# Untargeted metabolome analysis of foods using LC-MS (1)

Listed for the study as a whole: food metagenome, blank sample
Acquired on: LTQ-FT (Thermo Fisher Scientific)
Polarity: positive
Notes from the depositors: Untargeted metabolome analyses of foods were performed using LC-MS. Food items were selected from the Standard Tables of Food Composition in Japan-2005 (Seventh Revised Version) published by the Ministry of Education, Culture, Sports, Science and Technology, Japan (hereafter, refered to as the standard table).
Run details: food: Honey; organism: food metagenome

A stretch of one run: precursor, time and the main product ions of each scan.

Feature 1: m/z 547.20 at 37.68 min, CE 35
mz,I(rel)
530.3640,24
529.3171,100
511.4185,20
487.3140,19
457.2982,49
427.8908,5
427.2354,4
386.3174,8
385.1650,95
367.3242,7

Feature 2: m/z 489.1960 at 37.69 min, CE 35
mz,I(rel)
471.2113,100
453.2452,74
435.1941,31
396.3430,12
345.1161,92
327.1692,88
325.0040,11
309.2186,61
290.9927,27
260.9293,13

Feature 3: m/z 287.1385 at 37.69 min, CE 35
mz,I(rel)
269.1423,100

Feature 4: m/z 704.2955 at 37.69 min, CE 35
mz,I(rel)
690.9406,73
686.4505,100
669.2021,48
668.3007,88
650.9540,91
635.3518,27
542.5876,32
541.9329,27
524.8399,32
470.7146,23

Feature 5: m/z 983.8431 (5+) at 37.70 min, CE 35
mz,I(rel)
1988.1158,24
1961.2001,45
1873.2112,46
969.7715,61
966.0847,100
963.7477,23
962.5837,43
959.9210,21
959.1267,23
953.0696,25

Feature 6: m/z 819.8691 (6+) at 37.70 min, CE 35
mz,I(rel)
1988.4182,8
1969.7478,10
1966.1898,7
1964.9998,7
1959.3445,100
1956.8160,86
1953.0090,25
1905.3444,86
1842.3619,7
805.3839,22

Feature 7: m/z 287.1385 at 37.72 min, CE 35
mz,I(rel)
269.1396,100

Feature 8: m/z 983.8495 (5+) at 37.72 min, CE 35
mz,I(rel)
1996.5922,10
1991.1517,11
1960.3523,12
1956.8722,100
1929.2869,12
1920.7365,19
969.6088,11
965.9424,26
960.0396,11
956.3035,16

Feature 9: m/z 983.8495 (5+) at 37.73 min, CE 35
mz,I(rel)
1993.1825,23
1991.3043,26
1985.3558,33
1955.4867,42
969.6915,79
966.0569,100
962.5348,62
960.1475,28
958.8798,32
956.4642,28

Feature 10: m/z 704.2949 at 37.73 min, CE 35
mz,I(rel)
691.0032,55
686.0650,64
668.7103,65
650.7747,100
633.0805,27
632.4202,18
622.9821,17
507.1284,22
489.1046,35
453.3757,16

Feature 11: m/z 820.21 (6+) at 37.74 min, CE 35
mz,I(rel)
1999.2078,13
1998.2878,18
1991.4760,13
1986.5433,12
1977.5833,37
1967.1334,12
808.3105,37
805.1630,100
802.3517,21
800.2100,13

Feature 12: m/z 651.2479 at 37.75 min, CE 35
mz,I(rel)
633.2591,100
628.6450,17
615.3647,54
561.3081,28
489.1508,94
471.1191,39
453.1614,18
345.0618,20
327.1448,22
309.1886,23

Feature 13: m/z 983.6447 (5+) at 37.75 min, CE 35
mz,I(rel)
1969.4313,18
1953.4825,30
1793.6749,28
969.5603,86
965.9640,100
962.5240,53
960.0818,25
958.7784,24
956.3903,40
952.8032,20

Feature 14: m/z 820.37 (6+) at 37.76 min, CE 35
mz,I(rel)
1997.9440,21
1995.5035,9
1994.4645,100
1987.3650,5
1972.7888,3
1968.6316,6
1944.6516,5
1933.2278,4
808.1886,5
805.2117,12

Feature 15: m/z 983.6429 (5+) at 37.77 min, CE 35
mz,I(rel)
1994.4250,27
1958.2419,23
1917.6868,44
969.7087,70
966.0795,100
963.7314,17
962.5371,39
960.0214,21
958.8522,19
956.5502,19

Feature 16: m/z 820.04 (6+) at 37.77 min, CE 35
mz,I(rel)
1994.5829,23
1991.8441,71
1986.4640,30
1968.8392,27
1955.6686,100
1950.8011,30
1932.0240,36
1893.1837,68
1866.4446,82
805.1348,30

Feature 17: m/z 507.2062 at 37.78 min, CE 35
mz,I(rel)
498.4659,3
490.3039,3
489.1385,100
471.1291,20
453.1642,11
435.0713,5
371.8607,5
345.2193,10
327.1319,11
309.2253,6

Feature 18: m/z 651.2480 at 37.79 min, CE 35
mz,I(rel)
633.4824,86
632.3041,46
607.6661,20
549.4008,18
489.1889,100
471.1286,44
453.0629,12
345.2311,76
327.2508,26
290.8354,32

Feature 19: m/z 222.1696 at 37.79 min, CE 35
mz,I(rel)
205.4496,1
204.8167,100
186.9109,3

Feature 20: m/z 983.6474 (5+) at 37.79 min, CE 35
mz,I(rel)
1998.1584,30
1994.4563,11
1811.4276,34
969.5269,45
965.9723,100
963.5581,20
962.4906,44
959.9585,13
958.7598,23
956.4324,19

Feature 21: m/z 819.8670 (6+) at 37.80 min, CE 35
mz,I(rel)
1999.3656,63
1998.6677,48
1963.0803,55
1957.4415,100
1940.4442,24
1722.4364,27
808.2634,67
805.2982,91
803.2736,23
802.3805,24

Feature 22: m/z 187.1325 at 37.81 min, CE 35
mz,I(rel)
168.9773,98
156.9524,100
150.9795,96
138.9932,9
132.9999,3
123.0822,6
108.9414,2
96.9516,2
80.9860,3
70.8875,6

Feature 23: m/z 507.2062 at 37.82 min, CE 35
mz,I(rel)
489.1752,100
471.3098,12
435.2110,3
404.4474,5
384.1705,4
345.0182,6
327.2184,5
309.1282,14
255.1017,3
165.1420,4

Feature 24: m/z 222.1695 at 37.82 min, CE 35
mz,I(rel)
204.8879,100
187.0317,5

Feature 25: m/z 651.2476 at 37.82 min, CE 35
mz,I(rel)
642.5710,12
638.6557,12
633.0933,65
615.0938,33
584.2169,11
561.3408,25
489.2094,100
471.2782,34
453.1620,24
446.1190,12

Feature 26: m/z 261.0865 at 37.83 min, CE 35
mz,I(rel)
243.0301,4
217.0752,100
200.1042,3
188.0252,37
145.0275,11

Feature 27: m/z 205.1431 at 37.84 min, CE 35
mz,I(rel)
195.7887,2
188.1859,2
187.0346,100
177.1077,2
168.9272,18
150.9548,4
139.0793,2
127.0053,2
114.9333,3
114.0551,2

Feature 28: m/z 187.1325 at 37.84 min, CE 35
mz,I(rel)
168.9946,99
156.9488,100
151.0662,90
139.0467,8
133.0968,2
123.1299,5
109.0306,2
107.0219,2
80.9776,3
70.8817,5

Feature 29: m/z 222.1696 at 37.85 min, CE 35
mz,I(rel)
204.8778,100
187.0515,5
176.3214,1

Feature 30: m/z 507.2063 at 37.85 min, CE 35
mz,I(rel)
489.9251,6
489.1585,100
471.9537,11
471.1362,35
453.1865,19
425.8542,4
417.3311,6
345.1696,10
327.1764,6
309.1766,26

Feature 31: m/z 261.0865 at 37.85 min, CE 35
mz,I(rel)
243.0833,2
216.9813,100
200.1092,2
188.0826,34
145.0857,10

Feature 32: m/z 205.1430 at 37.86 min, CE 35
mz,I(rel)
188.1264,7
186.9456,100
168.9361,24
156.9874,5
151.1033,2
144.9932,5
138.9859,3
126.9790,7
114.9846,5
114.0419,3

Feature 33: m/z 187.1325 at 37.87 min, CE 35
mz,I(rel)
169.0427,86
156.9472,100
150.9918,84
140.8816,1
138.9115,7
133.0829,4
123.1024,5
109.0720,1
106.9008,2
80.9611,3

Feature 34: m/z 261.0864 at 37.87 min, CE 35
mz,I(rel)
243.0931,2
216.9717,100
199.9978,2
188.0129,38
144.9995,10

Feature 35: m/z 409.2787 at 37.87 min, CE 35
mz,I(rel)
392.2646,10
391.0806,100
372.9124,19
365.2836,12
355.1368,14
319.1030,8
283.2386,20
259.0638,13
204.9500,42
187.1146,37

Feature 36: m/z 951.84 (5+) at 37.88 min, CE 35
mz,I(rel)
1993.2333,92
1990.3772,39
1988.4716,20
1967.9845,100
1944.3533,40
1923.0409,21
1890.6876,72
937.4474,51
933.8750,20
930.0919,20

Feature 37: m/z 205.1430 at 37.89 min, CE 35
mz,I(rel)
195.9911,4
188.0713,4
187.0083,100
168.8737,21
156.8559,3
151.0121,6
144.8456,5
139.1781,1
114.8652,2
85.0329,1

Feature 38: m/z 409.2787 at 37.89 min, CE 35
mz,I(rel)
391.1532,100
372.9497,14
365.3211,16
363.2710,7
355.1655,12
319.0696,8
284.2517,7
277.2515,13
204.9728,14
187.0100,8

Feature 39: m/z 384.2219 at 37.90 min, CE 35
mz,I(rel)
375.0636,4
366.8416,62
366.0596,4
349.3764,7
293.7506,3
290.2650,5
282.1526,7
205.0636,100
168.7923,4
153.0865,4

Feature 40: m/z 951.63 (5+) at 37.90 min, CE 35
mz,I(rel)
1969.9138,29
1962.1827,27
1858.2416,33
937.2160,100
934.8453,20
933.6209,53
931.1684,27
929.9561,35
927.5893,13
924.0471,18

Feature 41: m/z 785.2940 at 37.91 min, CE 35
mz,I(rel)
767.5556,16
766.8286,68
749.1340,18
741.2370,27
671.3353,12
623.1842,18
507.0447,24
489.0272,100
471.3993,23
327.2916,20

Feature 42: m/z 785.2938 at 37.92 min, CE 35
mz,I(rel)
766.9294,76
762.8637,17
695.1491,16
623.2612,15
507.1282,22
489.0990,100
471.2832,13
461.0906,12
327.0347,19
309.0272,16

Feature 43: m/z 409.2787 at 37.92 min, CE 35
mz,I(rel)
391.2143,100
373.1123,23
361.2198,12
301.0388,29
283.2296,10
277.1681,20
265.2903,9
204.9932,61
187.0231,29
169.0245,11

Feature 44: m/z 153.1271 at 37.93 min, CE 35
mz,I(rel)
135.0229,100
109.0181,2
106.9255,9
95.0080,4
92.9874,15
81.0301,4

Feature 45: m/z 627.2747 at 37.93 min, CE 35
mz,I(rel)
609.3578,84
608.2652,42
591.7287,12
465.0963,11
439.1483,14
423.2172,41
422.3539,23
421.1924,12
261.1358,100
188.0264,14

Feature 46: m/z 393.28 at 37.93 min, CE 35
mz,I(rel)
384.2010,7
375.3092,100
374.6584,20
362.6729,7
357.1040,14
349.4122,13
334.0764,7
257.3056,17
243.9524,9
188.8864,7

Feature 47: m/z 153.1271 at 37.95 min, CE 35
mz,I(rel)
134.9803,100
109.0600,3
106.9601,9
97.0102,1
94.9682,4
93.0075,13
80.9466,2

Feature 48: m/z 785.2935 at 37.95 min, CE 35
mz,I(rel)
766.9431,77
757.8120,19
741.4077,20
506.9938,42
489.8740,15
489.1351,100
471.4208,24
453.1489,99
303.1889,29
260.9959,21

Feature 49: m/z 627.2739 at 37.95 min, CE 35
mz,I(rel)
615.2822,20
609.4556,94
608.6968,70
597.0016,17
446.3895,26
444.0594,18
423.2530,38
422.2495,44
260.9688,100
216.9935,25

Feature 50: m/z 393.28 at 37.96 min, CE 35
mz,I(rel)
383.8114,11
376.3104,6
375.1939,100
363.2961,6
357.2834,6
347.1599,2
345.3640,3
339.1823,2
312.2183,3
303.1000,5

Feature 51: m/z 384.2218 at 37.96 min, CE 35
mz,I(rel)
375.2891,95
367.1889,36
348.1875,16
338.1707,23
324.3165,16
293.9012,17
290.1141,59
282.3111,100
273.1952,21
205.0937,84

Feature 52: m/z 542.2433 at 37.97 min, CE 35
mz,I(rel)
524.5356,16
507.2819,100
506.6521,71
489.0667,100
471.4986,7
470.8797,12
390.3452,8
380.2233,9
345.1194,11
191.9805,9

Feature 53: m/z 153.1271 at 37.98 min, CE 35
mz,I(rel)
135.0241,100
109.0749,4
107.0299,9
94.9746,5
92.9622,14
80.9846,2

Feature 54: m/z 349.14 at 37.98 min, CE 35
mz,I(rel)
331.1548,100
303.2304,1

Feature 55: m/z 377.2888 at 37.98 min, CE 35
mz,I(rel)
367.7616,31
359.3159,100
342.1526,42
341.0940,24
316.8109,33
287.0385,24
283.3513,66
275.2488,22
257.0505,34
213.0122,23

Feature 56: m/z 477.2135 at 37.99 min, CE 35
mz,I(rel)
459.1753,9
431.1944,100
315.2752,2
297.2009,1
289.1163,38

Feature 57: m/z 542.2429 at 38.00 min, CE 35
mz,I(rel)
525.4212,10
524.2401,65
507.2131,100
505.9938,15
497.7780,6
496.4442,12
489.2264,67
402.2824,6
390.0093,16
330.2117,7

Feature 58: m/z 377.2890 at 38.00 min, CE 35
mz,I(rel)
368.9198,28
360.3042,28
359.1722,100
341.0397,27
283.2625,54
282.3132,58
249.2222,16
242.8867,19
225.1344,26
191.8025,12

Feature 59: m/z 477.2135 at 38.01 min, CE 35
mz,I(rel)
468.4291,2
459.3150,6
458.3244,7
441.2779,2
435.6748,2
433.2097,1
431.1840,100
417.4450,1
289.0708,34
267.2948,1

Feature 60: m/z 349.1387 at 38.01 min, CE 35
mz,I(rel)
331.1461,100
271.1008,1

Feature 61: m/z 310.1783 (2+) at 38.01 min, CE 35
mz,I(rel)
431.1656,100
413.1914,16
301.0517,62
292.0645,15
216.0562,61
207.0418,6
198.1162,15
170.7965,3
152.9899,28
135.0527,3

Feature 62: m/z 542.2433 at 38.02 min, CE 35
mz,I(rel)
524.3776,92
521.0216,14
507.0570,100
506.3171,31
498.4422,8
489.0596,94
471.1553,7
420.4761,23
376.0509,8
312.2573,11

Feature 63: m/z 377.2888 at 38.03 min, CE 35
mz,I(rel)
360.2126,24
359.1450,100
347.2209,8
318.1778,11
316.2264,9
299.0922,12
282.0589,48
251.1869,8
243.1448,18
225.1942,16

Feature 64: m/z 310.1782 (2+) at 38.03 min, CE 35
mz,I(rel)
431.1539,100
413.2697,12
412.3741,3
300.9991,68
292.0474,14
216.0446,40
206.9523,9
197.9557,17
170.7627,5
152.9950,29

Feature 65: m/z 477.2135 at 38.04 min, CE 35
mz,I(rel)
459.4106,7
458.6870,5
432.1599,1
431.2120,100
382.9361,3
297.0379,1
289.0028,27

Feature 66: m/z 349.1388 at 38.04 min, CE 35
mz,I(rel)
331.1984,100
271.1064,1

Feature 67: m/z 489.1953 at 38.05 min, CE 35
mz,I(rel)
471.2591,100
453.0916,46
445.2575,7
443.3217,9
435.1323,22
345.1245,67
327.1117,97
309.2418,66
291.0975,26
182.9173,22

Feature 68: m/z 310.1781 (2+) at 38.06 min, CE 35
mz,I(rel)
431.2646,100
430.2467,4
413.1729,14
301.0456,73
292.0593,16
216.1776,33
207.1231,4
197.9847,14
170.7565,5
153.0334,34

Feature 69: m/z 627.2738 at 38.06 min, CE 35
mz,I(rel)
609.3815,100
608.2589,91
591.4344,25
590.2391,35
583.4338,8
582.2939,8
446.3234,12
261.0887,61
216.9499,7
188.1401,12

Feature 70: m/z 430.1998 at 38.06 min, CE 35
mz,I(rel)
412.2846,13
394.2220,4
371.9453,8
354.0243,100
336.1313,29
318.1961,6
295.9165,21
278.0388,50
260.0217,3
224.0350,4

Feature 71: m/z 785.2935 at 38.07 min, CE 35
mz,I(rel)
773.6703,52
768.4581,100
767.7067,84
624.3340,23
607.9429,23
507.1353,20
498.7871,75
490.1880,39
420.3474,23
345.0447,22

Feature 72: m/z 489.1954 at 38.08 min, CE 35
mz,I(rel)
471.2741,88
453.1349,48
435.1620,23
345.1507,51
327.1552,100
309.1233,60
291.0005,26
200.8694,13
182.9793,20
164.9308,9

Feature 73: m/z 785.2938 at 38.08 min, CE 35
mz,I(rel)
768.8688,12
768.0261,100
750.3931,19
741.6465,13
507.0715,17
490.2388,34
489.1439,31
471.2325,22
310.2117,11
309.2446,21

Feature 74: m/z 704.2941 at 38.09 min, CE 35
mz,I(rel)
686.3093,100
668.6278,100
659.5513,38
658.2877,27
651.1186,68
650.4367,25
632.3226,21
603.6415,20
579.2743,25
489.0214,46

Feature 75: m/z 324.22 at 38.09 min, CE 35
mz,I(rel)
306.2438,12
268.1807,100
236.2583,3
233.1583,5
220.1551,8
206.1650,18
203.1303,16
185.0868,9
178.1402,16
174.9228,5

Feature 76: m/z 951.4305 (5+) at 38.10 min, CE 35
mz,I(rel)
1990.8688,25
1980.9901,10
1976.4266,100
1921.0994,24
1802.2609,11
937.2431,70
934.9487,10
933.7300,22
930.1289,28
924.1019,15

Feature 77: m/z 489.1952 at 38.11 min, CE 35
mz,I(rel)
471.1889,80
470.1913,8
453.0620,52
435.0908,15
345.0836,52
327.1209,100
309.2704,46
291.0433,25
200.8928,7
182.9995,23

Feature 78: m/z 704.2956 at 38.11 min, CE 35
mz,I(rel)
686.3480,72
668.5980,21
651.1088,100
614.8039,39
564.5977,36
542.0850,33
524.4029,29
506.7607,20
488.9445,68
318.3690,28

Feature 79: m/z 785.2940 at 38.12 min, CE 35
mz,I(rel)
758.3274,51
590.6793,25
572.5872,35
489.9307,100
472.1257,34
376.0411,21
327.0562,39
309.8557,25
288.8484,24
261.1377,19

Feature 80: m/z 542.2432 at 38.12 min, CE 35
mz,I(rel)
528.7150,26
525.1339,39
508.0555,55
497.1455,12
490.2382,100
479.2009,23
472.1988,12
398.8111,10
397.2260,9
391.1428,9

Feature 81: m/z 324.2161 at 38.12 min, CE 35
mz,I(rel)
306.1793,15
268.2383,100
250.1676,6
220.1828,10
206.1360,15
203.1341,12
202.1650,8
185.1412,10
178.1375,14
161.0737,9

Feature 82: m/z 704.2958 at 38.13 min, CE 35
mz,I(rel)
689.2704,13
686.4051,100
682.5912,14
668.5603,38
660.1805,13
650.9761,58
552.5298,11
506.8638,15
489.0632,37
402.0543,11

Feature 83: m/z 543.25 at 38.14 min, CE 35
mz,I(rel)
525.3786,100
524.5942,32
523.1850,19
508.2692,69
507.5684,70
490.2654,46
489.5988,24
381.2462,20
355.4095,20
252.1203,17

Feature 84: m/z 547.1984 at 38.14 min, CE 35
mz,I(rel)
530.2050,17
529.2504,84
520.1431,11
500.5395,11
499.3442,9
487.4014,35
457.2192,38
386.2455,16
385.2564,100
182.1136,11

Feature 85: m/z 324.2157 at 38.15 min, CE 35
mz,I(rel)
306.1830,8
280.3151,5
268.2333,100
220.2550,5
206.0839,10
203.1476,11
185.1809,7
178.0463,8
175.1707,4
161.0536,4

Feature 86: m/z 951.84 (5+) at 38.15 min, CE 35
mz,I(rel)
1996.8461,31
1996.1154,36
1979.2507,54
1977.0255,100
1974.9222,60
1962.4615,50
1913.4470,94
1832.8707,56
937.6516,80
933.5355,39

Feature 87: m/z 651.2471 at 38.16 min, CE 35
mz,I(rel)
632.9046,61
615.2151,56
609.2639,22
561.4803,22
557.3313,68
489.2138,100
453.1151,43
309.1533,50
245.2812,26
202.0870,24

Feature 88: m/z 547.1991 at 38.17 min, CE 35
mz,I(rel)
530.2332,16
529.2953,100
519.7767,5
487.3299,32
457.2982,31
453.1005,9
427.1869,11
386.1914,12
385.1838,74
367.2811,9

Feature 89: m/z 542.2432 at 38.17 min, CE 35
mz,I(rel)
537.0854,30
525.2499,100
508.1802,91
507.4898,42
490.0650,62
472.1227,11
382.2629,14
326.2421,13
310.3568,10
292.1262,12

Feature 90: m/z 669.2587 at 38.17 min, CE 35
mz,I(rel)
657.5527,21
656.0038,34
651.2651,100
650.3303,33
642.5922,27
641.3703,38
633.3654,29
578.9025,29
538.2216,47
517.7053,38

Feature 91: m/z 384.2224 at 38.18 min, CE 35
mz,I(rel)
375.2922,13
367.1201,70
349.2683,100
339.8347,6
331.1025,60
278.3385,5
259.1856,8
240.2175,5
204.7619,16
152.9616,17

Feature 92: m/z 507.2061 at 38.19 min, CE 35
mz,I(rel)
497.4601,5
490.6856,5
489.1275,100
471.2971,14
470.6529,4
462.4073,4
453.2132,5
344.9624,10
327.2782,8
309.2076,9

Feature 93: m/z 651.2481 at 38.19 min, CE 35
mz,I(rel)
633.1741,74
615.1570,50
597.3212,27
591.4221,16
589.3334,19
554.9724,12
507.1707,15
489.1251,100
457.0881,14
271.0081,12

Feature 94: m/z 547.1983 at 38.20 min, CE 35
mz,I(rel)
535.0216,12
530.4085,20
529.2527,100
487.2294,18
458.3060,5
457.3251,23
439.4435,5
427.0479,8
386.3759,13
385.3004,97

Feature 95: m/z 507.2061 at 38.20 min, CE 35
mz,I(rel)
490.3703,100
489.7318,36
472.3167,9
464.0777,9
356.2789,10
346.0761,9
345.3243,19
328.1089,16
310.3190,14
166.1345,8

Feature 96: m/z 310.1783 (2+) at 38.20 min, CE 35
mz,I(rel)
432.2353,19
431.2091,100
413.2065,12
301.8153,11
301.0959,67
292.2224,17
216.2037,21
198.0722,20
154.0565,5
153.0015,34

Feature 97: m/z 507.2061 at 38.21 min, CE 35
mz,I(rel)
489.1774,100
485.3265,3
471.3005,27
453.1724,7
435.2873,2
395.1525,2
381.2806,3
344.9120,9
327.0489,7
309.1795,13

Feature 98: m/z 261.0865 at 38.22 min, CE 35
mz,I(rel)
243.1161,2
216.9940,100
200.1304,3
188.0155,38
145.0453,11

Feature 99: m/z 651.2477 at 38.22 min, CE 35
mz,I(rel)
634.7732,15
633.4418,36
615.3221,35
591.2123,17
560.7981,20
556.6304,20
489.1443,100
471.0258,31
453.0611,23
309.1617,18

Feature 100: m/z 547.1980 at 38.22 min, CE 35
mz,I(rel)
530.4490,19
529.3417,100
511.2413,10
487.3181,25
458.2393,6
457.3360,44
427.3052,6
386.2738,12
385.2709,71
367.1989,7
